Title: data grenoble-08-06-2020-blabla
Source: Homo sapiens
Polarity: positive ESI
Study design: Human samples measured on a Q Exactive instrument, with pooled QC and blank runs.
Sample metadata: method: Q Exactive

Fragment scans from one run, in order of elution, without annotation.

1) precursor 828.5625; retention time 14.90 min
57.072	4
67.056	6
71.075	5
79.056	4
81.072	4
86.098	29
91.056	6
95.088	4
105.072	3
125.002	5
146.984	26
184.076	17
645.492	5
828.562	100

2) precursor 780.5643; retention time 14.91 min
60.082	10
71.075	6
86.098	47
98.986	3
125.002	28
146.984	7
184.076	100
780.564	92

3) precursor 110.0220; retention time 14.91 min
78.001	10
87.006	100
96.011	17
99.016	5
110.022	15

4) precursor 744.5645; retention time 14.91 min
60.082	9
71.075	4
86.098	44
98.986	3
125.002	27
184.076	100
744.565	61

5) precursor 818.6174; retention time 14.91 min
60.083	11
71.075	5
86.098	45
98.986	3
104.109	4
125.002	24
184.076	100
818.617	64

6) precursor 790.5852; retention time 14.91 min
60.082	9
71.075	5
86.098	41
98.986	4
125.002	26
146.984	3
184.076	100
185.079	5
649.526	3
790.581	63

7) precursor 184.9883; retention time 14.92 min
74.939	14
98.963	11
114.958	61
115.966	42
116.974	100
117.982	35
132.969	67
133.977	32
139.990	33
140.997	10
155.985	15
156.993	14
161.972	34
184.988	16

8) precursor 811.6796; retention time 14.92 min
60.082	10
71.075	4
86.098	42
87.102	4
98.986	4
125.002	28
184.076	100
185.080	13

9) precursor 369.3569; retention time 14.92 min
67.056	15
69.072	16
81.072	33
93.072	17
95.087	35
105.072	18
107.087	15
109.103	26
119.087	15
133.103	15
135.119	22
147.119	39
161.135	27
369.357	100

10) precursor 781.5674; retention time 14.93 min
60.082	9
71.075	5
86.098	39
87.102	5
98.986	3
125.002	24
146.984	6
184.076	100
185.080	13
781.567	85

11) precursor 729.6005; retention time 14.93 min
60.082	8
86.098	38
98.986	3
104.109	4
125.002	23
184.076	100
729.600	57

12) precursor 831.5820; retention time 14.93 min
55.056	4
60.082	3
67.056	5
69.071	3
71.075	5
81.072	5
86.098	35
87.102	4
91.056	4
95.087	3
125.002	11
146.984	28
184.076	34
831.579	100

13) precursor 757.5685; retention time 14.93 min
60.083	8
71.075	4
86.098	39
87.101	3
98.986	3
125.002	25
184.076	100
185.080	8

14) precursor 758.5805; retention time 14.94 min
60.082	10
71.075	4
86.098	45
98.986	3
125.002	28
184.076	100
758.580	71

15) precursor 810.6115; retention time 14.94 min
60.082	9
71.075	4
86.098	40
98.986	4
125.002	26
184.076	100
810.611	73

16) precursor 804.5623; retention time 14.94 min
57.072	5
67.056	3
71.075	5
71.087	3
79.056	2
81.072	3
86.098	22
91.056	4
95.087	4
105.072	2
146.984	24
184.076	7
621.493	4
804.562	100

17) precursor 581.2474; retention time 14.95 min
213.106	5
225.105	29
226.076	7
237.105	4
241.101	29
251.121	6
253.101	36
255.115	6
283.111	56
295.112	38
297.127	16
447.187	7
463.219	14
581.247	100

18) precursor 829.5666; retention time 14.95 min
57.072	5
67.056	4
71.075	6
79.056	3
81.072	3
86.098	28
87.102	4
91.056	5
95.087	4
125.002	7
146.984	30
184.076	24
646.498	4
829.564	100

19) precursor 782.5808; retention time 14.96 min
60.082	9
71.075	4
86.098	42
98.986	3
125.002	25
184.076	100
782.580	66

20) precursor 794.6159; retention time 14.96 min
60.082	8
71.075	4
86.098	40
98.986	3
104.109	4
125.002	24
184.076	100
794.615	52

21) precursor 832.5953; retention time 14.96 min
57.072	4
60.082	8
67.056	4
71.075	6
81.072	3
86.098	48
91.056	4
95.087	3
125.002	21
146.984	19
184.076	86
832.594	100

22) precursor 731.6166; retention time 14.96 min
60.082	8
71.075	4
86.098	37
98.986	3
125.002	25
184.076	100
731.620	49

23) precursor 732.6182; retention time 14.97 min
60.082	7
71.075	3
86.098	32
125.002	21
184.076	100
185.080	4

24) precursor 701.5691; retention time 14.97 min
60.082	8
71.075	3
86.098	35
104.109	3
125.002	23
184.076	100
701.569	55

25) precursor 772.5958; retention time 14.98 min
60.082	8
71.075	4
86.098	36
125.002	24
184.076	100
772.596	56

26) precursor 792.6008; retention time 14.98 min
60.082	10
71.075	5
86.098	40
125.002	25
184.076	100
651.543	4
792.597	62

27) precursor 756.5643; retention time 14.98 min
60.082	7
71.075	3
86.098	36
125.002	22
184.076	100
756.564	65

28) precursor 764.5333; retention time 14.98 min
57.072	20
67.056	20
71.087	14
79.056	14
81.072	16
85.103	8
86.098	10
91.056	19
93.072	12
95.087	15
105.072	10
184.076	19
623.512	52
764.532	100

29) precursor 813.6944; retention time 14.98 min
60.082	10
71.075	4
86.098	44
87.102	6
98.986	4
104.109	3
125.002	29
184.076	100
185.080	12
186.081	6

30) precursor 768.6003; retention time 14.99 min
60.082	9
71.075	4
86.098	39
104.109	3
125.002	24
184.076	100
768.598	70

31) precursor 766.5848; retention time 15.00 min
60.082	9
71.075	4
86.098	43
98.986	4
125.002	26
184.076	100
625.527	4
766.584	67

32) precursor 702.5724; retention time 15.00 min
60.082	9
71.075	4
86.098	39
87.102	5
98.986	3
104.109	3
125.002	28
184.076	100
185.080	15
702.572	70

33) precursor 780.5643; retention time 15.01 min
60.082	9
71.075	5
86.098	46
125.002	25
146.984	7
184.076	100
780.564	87

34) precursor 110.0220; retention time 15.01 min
78.001	7
87.006	100
88.006	4
96.011	15
99.015	3
110.022	13

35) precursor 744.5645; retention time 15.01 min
60.082	9
86.098	34
98.986	3
125.002	22
184.076	100
744.565	65

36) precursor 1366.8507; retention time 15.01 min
60.082	7
71.075	6
86.098	36
98.986	4
125.002	24
146.984	4
184.076	100
185.079	4
781.568	3
782.580	45
783.587	6
784.591	8
1366.835	4

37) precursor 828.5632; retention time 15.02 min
57.072	5
67.056	5
71.075	7
71.087	4
81.072	5
86.098	32
91.056	6
95.087	5
105.072	3
125.002	6
146.984	28
184.076	17
645.494	5
828.562	100

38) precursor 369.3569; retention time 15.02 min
67.056	15
69.072	12
81.072	29
83.087	13
93.072	15
95.087	31
105.072	14
107.087	13
109.103	24
133.103	13
135.119	18
147.119	31
161.135	24
369.357	100

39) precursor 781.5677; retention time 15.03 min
60.082	9
71.075	6
86.098	45
87.102	6
98.986	4
125.002	27
146.984	9
184.076	100
185.080	12
781.566	83

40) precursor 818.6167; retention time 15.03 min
60.082	9
71.075	6
86.098	47
98.986	3
125.002	27
146.984	4
184.076	100
818.617	66

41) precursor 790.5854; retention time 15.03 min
60.082	9
71.075	6
86.098	48
98.986	4
104.109	3
125.002	29
146.984	3
184.076	100
185.080	5
649.525	3
790.582	92

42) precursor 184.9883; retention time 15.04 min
98.963	12
114.958	54
115.966	45
116.974	100
117.982	32
132.969	63
133.977	23
139.990	27
140.998	12
148.964	12
155.985	13
156.993	13
161.972	33
184.989	13

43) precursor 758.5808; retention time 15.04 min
60.082	7
86.098	34
125.002	20
184.076	100
758.579	64

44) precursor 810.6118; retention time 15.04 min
60.082	9
71.075	4
86.098	41
98.986	4
104.109	3
125.002	27
184.076	100
810.611	73

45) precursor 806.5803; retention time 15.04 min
60.082	10
71.075	5
86.098	43
98.986	3
125.002	28
184.076	100
806.579	65

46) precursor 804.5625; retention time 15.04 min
57.072	6
67.056	4
71.075	5
71.087	4
79.056	3
81.072	4
86.098	26
91.056	4
95.087	5
125.002	3
146.984	28
184.076	8
621.494	4
804.562	100

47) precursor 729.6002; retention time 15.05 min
60.082	7
71.075	3
86.098	35
104.109	4
125.002	23
184.076	100
729.600	53

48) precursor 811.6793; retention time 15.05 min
60.082	9
71.075	4
86.098	38
87.102	4
98.986	3
125.002	25
184.076	100
185.080	13

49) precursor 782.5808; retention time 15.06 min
60.082	8
71.075	4
86.098	35
125.002	21
184.076	100
782.580	60

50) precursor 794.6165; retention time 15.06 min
60.082	8
71.075	4
86.098	40
104.109	3
125.002	23
184.076	100
794.615	65

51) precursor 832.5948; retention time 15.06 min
57.072	3
60.082	6
67.056	3
71.075	6
71.087	2
81.072	3
86.098	45
91.056	3
95.087	3
98.986	3
125.002	19
146.984	19
184.076	77
832.594	100

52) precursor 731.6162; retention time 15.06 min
60.082	9
71.075	3
86.098	39
104.109	3
125.002	25
184.076	100
731.620	59

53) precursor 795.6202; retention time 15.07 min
60.082	8
71.075	4
86.098	40
87.101	5
98.986	3
104.109	3
125.002	28
146.984	4
184.076	100
185.080	11
795.619	67

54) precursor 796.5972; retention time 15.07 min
60.082	8
71.075	5
86.098	45
98.986	3
125.002	26
184.076	100
185.080	5

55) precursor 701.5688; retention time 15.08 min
60.082	8
71.075	3
86.098	38
104.109	3
125.002	26
184.076	100
701.568	47

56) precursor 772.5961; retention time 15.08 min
60.082	9
71.075	4
86.098	40
98.986	4
125.002	25
184.076	100
772.596	52

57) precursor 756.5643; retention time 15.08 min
60.082	8
71.075	4
86.098	39
125.002	22
184.076	100
756.564	70

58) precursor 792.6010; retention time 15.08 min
60.082	10
71.075	5
86.098	45
98.986	4
104.109	3
125.002	28
184.076	100
651.541	3
792.597	62

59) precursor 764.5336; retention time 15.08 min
57.072	23
67.056	17
71.087	14
79.056	14
81.072	20
85.103	8
86.098	13
91.056	25
93.072	12
95.087	19
105.072	10
184.076	23
623.512	56
764.532	100

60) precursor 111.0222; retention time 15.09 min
87.006	12
88.006	100
97.011	92
99.015	6
111.022	20

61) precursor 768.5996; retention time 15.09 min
60.082	9
71.075	4
86.098	41
98.986	3
125.002	25
184.076	100
768.598	59

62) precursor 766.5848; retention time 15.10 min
60.082	10
71.075	5
86.098	47
98.986	4
104.109	3
125.002	30
184.076	100
766.584	62

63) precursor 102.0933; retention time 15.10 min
56.051	1
58.067	17
59.075	21
74.062	1
74.098	1
85.030	1
87.070	3
102.093	100

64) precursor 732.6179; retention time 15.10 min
60.082	9
71.075	4
86.098	41
98.986	4
125.002	26
184.076	100
185.080	4

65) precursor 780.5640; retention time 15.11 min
60.082	9
71.075	5
86.098	45
125.002	24
146.984	9
184.076	100
780.563	86

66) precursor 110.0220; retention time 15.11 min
78.000	11
87.006	100
96.011	15
110.022	19

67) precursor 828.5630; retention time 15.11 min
57.072	5
67.056	6
71.075	6
71.087	4
79.056	3
81.072	4
86.098	32
91.056	6
95.087	5
125.002	4
146.984	29
184.076	14
645.493	4
828.562	100

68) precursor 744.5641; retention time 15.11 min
60.082	8
71.075	4
86.098	36
125.002	22
184.076	100
744.565	63

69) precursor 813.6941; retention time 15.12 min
60.082	10
71.075	4
86.098	43
87.102	5
98.986	4
104.109	3
125.002	29
184.076	100
185.080	12
186.080	5

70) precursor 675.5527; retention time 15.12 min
60.082	9
71.075	3
86.098	33
125.002	25
184.076	100
675.552	42

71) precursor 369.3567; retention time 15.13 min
67.056	10
69.072	10
81.072	24
83.087	10
93.072	11
95.087	24
105.072	11
107.087	10
109.103	20
133.103	9
135.119	14
147.119	26
161.135	19
369.357	100

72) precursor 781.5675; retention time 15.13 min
60.082	10
71.075	6
86.098	47
87.101	5
98.986	4
104.109	3
125.002	28
146.984	11
184.076	100
185.080	12
781.566	98

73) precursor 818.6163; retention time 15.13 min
60.082	9
71.075	5
86.098	46
98.986	4
125.002	25
146.984	5
184.076	100
818.616	66

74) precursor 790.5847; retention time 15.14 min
57.072	3
60.082	8
71.075	5
86.098	43
98.986	3
125.002	26
146.984	3
184.076	100
185.080	4
649.531	3
790.581	75

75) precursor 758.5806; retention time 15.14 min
60.082	7
71.075	3
86.098	34
125.002	20
184.076	100
758.580	52

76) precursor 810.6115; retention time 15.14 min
60.082	9
71.075	4
86.098	38
98.986	3
125.002	25
184.076	100
810.611	50

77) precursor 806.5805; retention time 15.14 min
60.082	9
71.075	4
86.098	42
98.986	4
125.002	23
184.076	100
806.579	73

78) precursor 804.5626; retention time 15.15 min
57.072	5
67.056	5
71.075	6
71.087	3
79.056	3
81.072	4
85.103	3
86.098	25
91.056	5
95.087	5
146.984	28
184.076	7
621.495	3
804.562	100

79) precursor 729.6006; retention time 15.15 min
60.082	9
71.075	3
86.098	37
125.002	25
184.076	100
729.601	57

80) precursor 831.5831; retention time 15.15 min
67.056	4
71.075	4
79.056	3
81.072	4
86.098	30
87.101	4
91.056	4
95.087	3
105.072	3
125.002	7
146.984	31
184.076	25
185.080	3
831.580	100

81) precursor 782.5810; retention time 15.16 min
60.082	9
71.075	5
86.098	41
98.986	4
125.002	25
184.076	100
782.580	62

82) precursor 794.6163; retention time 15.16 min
60.082	9
71.075	5
86.098	43
98.986	4
104.109	3
125.002	26
184.076	100
794.615	64

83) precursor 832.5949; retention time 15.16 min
57.072	2
60.082	5
67.056	3
71.075	5
71.087	2
81.072	3
86.098	34
91.056	3
95.087	3
125.002	12
146.984	18
184.076	55
649.521	2
832.593	100

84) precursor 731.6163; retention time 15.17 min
60.082	7
86.098	34
125.002	23
184.076	100
731.619	61

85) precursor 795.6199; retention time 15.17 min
60.082	9
71.075	5
86.098	45
87.102	5
98.986	4
125.002	28
146.984	3
184.076	100
185.080	11
795.619	55

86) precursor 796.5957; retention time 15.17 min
60.082	10
71.075	5
86.098	45
98.986	3
104.109	3
125.002	24
184.076	100
185.080	5

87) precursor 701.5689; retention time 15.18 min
60.082	9
86.098	37
125.002	23
184.076	100
701.569	57

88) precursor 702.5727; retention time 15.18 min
60.082	9
86.098	34
87.102	5
91.059	4
125.002	24
184.076	100
185.080	15
702.572	55

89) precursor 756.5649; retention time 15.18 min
60.082	8
71.075	4
86.098	39
125.002	25
184.076	100
756.563	61

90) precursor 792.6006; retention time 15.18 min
60.082	10
71.075	5
86.098	44
98.986	4
104.109	4
125.002	26
146.984	4
184.076	100
651.544	4
780.560	4
792.597	64

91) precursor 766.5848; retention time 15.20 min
60.082	9
71.075	4
86.098	42
98.986	3
125.002	26
184.076	100
625.524	3
766.584	71
